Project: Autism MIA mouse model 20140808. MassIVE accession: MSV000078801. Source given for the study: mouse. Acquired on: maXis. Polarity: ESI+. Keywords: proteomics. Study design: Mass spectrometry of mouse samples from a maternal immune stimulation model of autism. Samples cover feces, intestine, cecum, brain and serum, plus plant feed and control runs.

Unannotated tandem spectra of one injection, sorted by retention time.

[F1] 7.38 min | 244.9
>25%:
81.2,101.1,153.0,155.2,176.9,180.9,181.1,182.9,191.0,204.9,206.9,207.1,211.0,211.4,218.4,218.9,221.9,222.4,224.4,225.9,230.9,231.9,232.9,239.9,240.4,240.9,242.4,245.1

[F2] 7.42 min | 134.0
>25%:
134.0
5-25%:
58.0,98.0,107.0,107.4,115.9,116.0,116.9,125.0,125.0,127.0,134.1,134.3

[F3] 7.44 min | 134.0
>25%:
88.9,98.0,107.0,116.0,125.0,125.1,127.6,134.0,134.3
5-25%:
50.5,96.3,100.5,107.0,116.9,117.3,132.0,132.4,134.1,134.1,134.3

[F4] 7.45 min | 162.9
>25%:
107.0,116.0,134.0,143.0,144.0
5-25%:
57.3,99.0,102.0,105.0,107.5,116.5,118.9,120.9,124.5,125.0,125.0,125.5,125.6,129.9,134.5,143.5,146.0,146.9,147.5,150.4,152.0,155.0,160.5

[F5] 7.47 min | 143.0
>25%:
104.0,107.0,110.0,114.0,114.5,115.5,116.0,118.4,120.9,121.0,125.0,127.0,134.0,134.9,135.0,136.9,139.9,143.0
5-25%:
116.4,125.3,125.7,126.1,126.1,127.1,134.2,135.5,135.6,136.1

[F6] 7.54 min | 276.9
>25%:
85.5,117.4,134.9,144.9,144.9,153.9,162.9,171.0,180.9,189.0,196.9,198.9,199.0,208.4,208.9,212.9,215.1,217.1,218.9,230.9,234.4,234.9,242.9,243.4,249.9,253.0,254.4,254.9

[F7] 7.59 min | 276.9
>25%:
63.6,134.9,164.9,171.3,180.9,194.9,194.9,199.0,216.1,216.9,217.4,218.9,228.1,231.9,234.4,234.9,237.4,241.0,244.9,253.4,254.5,255.4,255.9,258.0,260.9,261.4,267.0,269.9

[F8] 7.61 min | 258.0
>25%:
102.0,125.0,157.2,165.9,173.0,179.9,183.9,190.9,195.1,195.9,198.9,200.9,211.9,214.9,215.0,216.1,216.6,216.9,217.4,230.9,232.4,235.0,236.4,237.9,247.4,248.9,258.0,258.2

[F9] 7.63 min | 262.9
>25%:
116.0,117.0,117.9,125.0,125.0,134.5,142.9,177.0,182.9,183.0,194.1,199.0,207.9,208.9,216.9,217.1,217.9,218.9,221.9,222.9,226.9,235.0,237.9,242.9,244.9,248.9,252.4,262.9

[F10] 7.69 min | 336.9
>25%:
91.5,213.0,240.9,248.9,253.5,259.4,261.9,269.9,271.4,272.9,273.9,274.9,278.9,281.9,286.9,290.9,292.9,298.9,298.9,299.9,307.9,311.9,312.9,313.4,313.9,326.4,329.9,337.2

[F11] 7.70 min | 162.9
>25%:
116.0,125.0,134.0,143.0
5-25%:
94.2,97.0,98.5,107.0,107.5,108.0,114.0,116.1,116.5,126.6,128.0,129.0,134.9,135.0,135.5,137.6,141.9,143.5,144.0,146.0,152.9,155.5,157.0,158.0

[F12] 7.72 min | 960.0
>25%:
169.3,703.0,704.3,728.7,802.6,807.1,855.3,886.6,939.7,960.0
5-25%:
85.5,236.9,278.3,798.7,805.3,830.7,838.6,842.7,862.5,864.7,904.6,957.1,959.7
<5%:
818.0

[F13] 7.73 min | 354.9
>25%:
165.9,181.0,194.9,212.9,214.9,230.9,248.9,256.9,257.0,258.9,260.9,272.4,276.9,277.4,278.9,279.9,297.6,302.9,304.9,309.4,310.9,317.4,317.9,324.8,329.9,334.9,335.9,351.9

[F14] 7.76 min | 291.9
>25%:
78.3,81.8,121.0,171.0,191.9,192.9,195.0,196.1,197.9,198.9,216.9,221.9,228.9,234.9,235.9,237.2,238.0,244.9,247.4,247.9,250.9,268.9,269.9,270.4,270.9,272.9,274.5,278.5

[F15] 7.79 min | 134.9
>25%:
107.0,116.0,116.5,116.9,117.0,125.0,134.9
5-25%:
88.9,93.1,98.0,101.5,101.7,107.5,114.0,114.5,118.0,121.0,124.8,124.8,125.1,125.5,126.0,126.1,126.7,130.3,132.6,134.6,135.0

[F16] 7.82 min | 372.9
>25%:
318.9,336.9,354.9,355.9,356.9,372.9
5-25%:
142.5,180.9,201.2,212.2,231.2,246.3,293.4,297.9,303.2,303.4,316.3,324.5,331.9,336.9,342.4,346.4,346.9,348.9,354.4,360.4,361.9,367.4

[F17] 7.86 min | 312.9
>25%:
258.9,276.9,291.9,294.9,295.9,308.9,312.9
5-25%:
49.7,68.5,205.9,216.9,233.9,243.5,251.9,251.9,259.0,259.9,260.9,261.4,262.9,269.9,270.4,277.9,281.0,290.9,298.9,300.4,306.9

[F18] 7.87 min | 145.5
>25%:
125.0,134.0,143.0
5-25%:
45.6,98.0,98.0,98.5,99.5,103.0,107.0,116.0,116.5,116.9,119.0,120.5,121.0,125.0,126.0,130.0,130.0,134.5,134.9,135.0,135.5,136.0,142.1,144.0,145.5

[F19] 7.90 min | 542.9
>25%:
314.9,320.9,351.6,376.8,397.4,401.2,402.8,407.0,410.8,411.9,412.8,420.3,428.9,430.9,437.3,438.0,440.3,446.9,446.9,450.8,484.9,498.5,499.0,500.5,505.3,508.5,531.3,541.3

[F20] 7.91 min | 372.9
>25%:
336.9,354.9,355.9,356.9,372.9
5-25%:
180.9,199.0,200.0,253.9,278.9,286.4,288.9,302.5,310.5,314.9,316.0,320.8,320.9,328.0,330.9,332.4,338.4,341.0,348.8,352.9,355.0,359.9,366.4

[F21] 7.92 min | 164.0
>25%:
107.0,116.0,123.5,125.0,132.0,134.0,135.0,136.9,143.0,144.0,155.0,164.0
5-25%:
65.5,89.5,89.9,97.1,98.0,98.5,99.0,99.0,101.0,117.0,119.9,121.7,143.4,148.0,148.5,157.6

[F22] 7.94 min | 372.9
>25%:
303.2,329.9,330.2,331.4,346.9,350.9,354.9,355.9,356.9,359.9,372.9
5-25%:
96.2,159.6,162.9,178.6,180.9,189.6,230.9,240.8,278.8,280.9,319.9,319.9,336.9,337.9,339.8,341.0,343.5

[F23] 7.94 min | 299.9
>25%:
125.0,138.1,192.9,212.9,214.9,216.9,227.0,242.9,249.0,251.9,257.2,260.9,261.0,263.9,269.9,273.4,274.0,278.9,290.9,299.9,299.9
5-25%:
140.9,222.9,231.1,240.9,254.9,261.9,270.9

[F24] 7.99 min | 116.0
>25%:
84.3,99.0

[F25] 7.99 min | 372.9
>25%:
298.4,318.9,336.9,354.9,355.9,372.9
5-25%:
82.4,111.3,129.1,147.1,155.0,181.0,203.0,240.9,309.8,311.4,312.9,314.4,320.9,322.8,324.4,335.9,336.9,339.9,342.4,343.9,359.9,361.9

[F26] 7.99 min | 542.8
>25%:
112.0,189.9,243.6,353.8,368.9,374.8,378.8,392.8,410.8,428.9,430.8,431.8,433.1,446.9,462.8,465.9,466.3,466.9,467.9,478.2,480.5,482.9,484.9,489.5,498.5,500.2,507.5,508.0

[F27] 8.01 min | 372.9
>25%:
55.3,134.9,191.1,194.9,197.0,253.4,259.2,260.9,260.9,290.9,296.9,301.2,303.4,309.4,311.4,318.9,331.8,336.9,337.9,338.9,346.9,348.4,352.9,354.9,355.9,356.9,356.9,370.8

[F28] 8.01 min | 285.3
>25%:
98.2,108.3,123.1,137.1,196.9,199.0,210.7,211.4,215.9,218.9,233.9,235.9,239.9,242.9,243.2,250.9,251.4,258.9,260.9,260.9,261.0,262.4,264.9,268.0,269.9,269.9,281.4,285.3

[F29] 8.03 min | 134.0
>25%:
107.0,116.0,123.0,125.0,134.0
5-25%:
45.9,50.5,66.6,84.1,88.9,98.0,100.2,108.0,116.1,116.9,117.0,120.9,125.0,125.0,126.8
<5%:
134.2

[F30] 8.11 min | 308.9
>25%:
95.3,114.0,125.0,158.9,218.9,228.9,233.0,239.4,242.4,242.6,242.9,247.4,250.2,260.9,268.9,269.9,271.9,272.9,282.4,284.0,286.4,289.4,298.9,301.9,301.9,304.1,306.9,307.2

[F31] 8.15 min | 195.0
>25%:
53.1,66.5,116.0,131.0,134.9,138.9,140.9,153.0,155.0,155.0,157.0,165.0,171.0,173.0,175.0,175.0,175.1,176.0,176.9,178.0,178.0,183.1,189.0,191.9,195.0,195.1
5-25%:
105.2,185.0

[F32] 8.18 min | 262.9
>25%:
198.9,216.9,218.9,219.1,221.9,232.1,234.9,244.9,254.4,257.9,262.9
5-25%:
86.0,123.1,131.3,152.9,165.4,174.0,182.9,217.0,217.9,222.0,226.9,233.5,241.4,245.0,245.9,253.0,253.9

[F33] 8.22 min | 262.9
>25%:
198.9,235.0,244.9,262.9
5-25%:
51.1,106.1,115.9,135.0,136.9,165.0,171.0,181.0,182.9,199.9,203.0,207.9,211.5,215.4,215.9,226.9,228.9,228.9,232.9,234.0,235.9,245.9,251.9,252.9

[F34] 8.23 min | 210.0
>25%:
116.0,125.0,134.0,134.5,143.0,164.0
5-25%:
89.0,107.0,118.9,123.0,145.9,155.0,160.9,166.9,171.9,173.0,174.0,179.9,181.4,182.0,188.9,189.7,191.8,193.9,194.9,194.9,195.0,197.6

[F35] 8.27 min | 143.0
>25%:
107.0,113.0,113.1,116.0,125.0,128.6,134.0,143.0
5-25%:
104.0,108.7,134.2,141.0

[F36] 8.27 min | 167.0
>25%:
46.9,56.9,107.9,108.0,117.0,126.0,127.0,134.0,134.9,135.0,136.0,136.5,139.0,143.0,144.0,144.5,145.5,146.0,146.5,149.0,150.0,150.9,151.0,155.0,164.5,165.0
5-25%:
130.9,139.0

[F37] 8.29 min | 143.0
>25%:
98.0,111.0,112.0,122.0,125.0,134.0,134.5,143.0
5-25%:
100.9,104.0,107.0,117.2,120.9,125.1,134.9,143.1

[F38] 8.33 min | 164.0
>25%:
98.0,107.0,125.0,134.0,143.0,155.0
5-25%:
63.8,96.0,98.5,98.8,106.9,108.0,116.0,117.0,123.5,124.9,126.0,135.0,136.0,137.5,139.5,143.5,144.0,146.0,152.0,155.5,157.0,164.0

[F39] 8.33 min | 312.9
>25%:
276.9,294.9,299.9,312.9
5-25%:
114.6,123.5,161.7,214.9,250.9,253.1,254.9,260.9,268.4,269.9,270.9,270.9,274.9,293.4,294.4,295.9,296.9,300.4,300.9,301.4,302.4,308.9,309.9,313.0

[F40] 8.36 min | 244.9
>25%:
116.4,140.5,151.0,170.1,172.0,181.1,182.9,186.0,191.0,191.6,194.9,197.9,199.0,199.9,201.0,202.0,211.0,211.6,212.9,221.4,222.4,224.0,230.9,230.9,232.9,239.9,242.9,245.0

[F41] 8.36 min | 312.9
>25%:
89.7,174.9,230.9,242.9,258.0,258.9,260.9,262.1,264.2,276.9,278.9,280.4,281.9,286.9,290.1,291.9,294.9,295.9,297.9,298.0,299.9,300.4,311.3,312.9
5-25%:
202.0,261.5,274.3,288.9

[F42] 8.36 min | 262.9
>25%:
117.5,134.9,147.0,155.0,167.0,174.0,182.9,196.4,198.9,200.8,206.4,212.9,217.0,217.9,222.9,223.0,225.9,227.0,227.9,235.0,240.0,242.4,244.9,245.0,253.0,254.1,261.0,262.9

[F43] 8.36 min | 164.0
>25%:
116.0,125.0,134.0
5-25%:
50.6,88.9,98.5,99.0,99.2,100.9,107.0,117.0,126.0,127.9,130.0,133.9,134.5,135.0,136.0,137.2,139.0,143.0,144.0,146.0,153.0,154.9,155.0,155.5,164.0

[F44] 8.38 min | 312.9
>25%:
102.5,144.0,207.4,214.9,222.4,233.9,243.9,251.9,256.9,257.4,258.9,260.9,269.9,273.9,276.9,277.9,281.9,282.9,288.9,290.9,292.4,294.9,298.4,300.9,301.3,304.9,312.9,313.2

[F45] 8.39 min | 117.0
>25%:
87.0,99.4,116.9
5-25%:
99.3

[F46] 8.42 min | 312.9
>25%:
258.9,276.9,294.9
5-25%:
170.7,214.1,216.4,223.9,241.9,251.9,255.4,260.9,269.9,270.9,272.9,276.8,277.9,278.9,280.4,288.9,289.9,290.9,292.9,292.9,295.9,296.9,296.9,299.4,312.9

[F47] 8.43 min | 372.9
>25%:
255.4,290.9,318.9,336.9,338.4,350.9,354.9,355.9,372.9
5-25%:
144.9,217.0,274.9,274.9,291.4,292.9,315.9,318.4,320.9,332.5,340.4,346.9,347.9,349.4,354.4,356.9,357.9,361.0,373.2

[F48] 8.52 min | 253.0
>25%:
216.9,234.9,253.0
5-25%:
56.9,127.2,127.5,134.9,138.0,155.1,158.1,168.9,174.0,175.0,176.9,185.9,191.7,192.9,194.7,198.9,199.9,203.0,208.9,209.4,212.4,217.9,218.9,233.9,236.0

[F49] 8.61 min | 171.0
>25%:
101.5,104.4,106.6,107.0,116.0,116.9,130.0,134.0,134.9,137.0,143.0,143.5,153.0,164.0,164.4,167.1,171.0
5-25%:
52.8,63.4,98.0,117.9,118.9,131.9,134.5,136.0,152.0,155.0,169.1

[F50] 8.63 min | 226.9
>25%:
49.4,59.2,105.0,119.0,126.8,131.0,134.9,139.0,162.7,162.9,163.9,167.6,175.0,180.9,182.1,182.9,185.0,186.0,191.9,193.0,194.5,202.0,208.0,208.0,209.9,210.7,212.9,223.5

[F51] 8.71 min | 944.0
>25%:
944.0
5-25%:
76.0,281.4,529.9,562.3,613.0,725.3,753.6,762.7,785.3,812.9,824.6,879.6,888.6,902.0,927.2,943.8,943.8,943.9,944.1
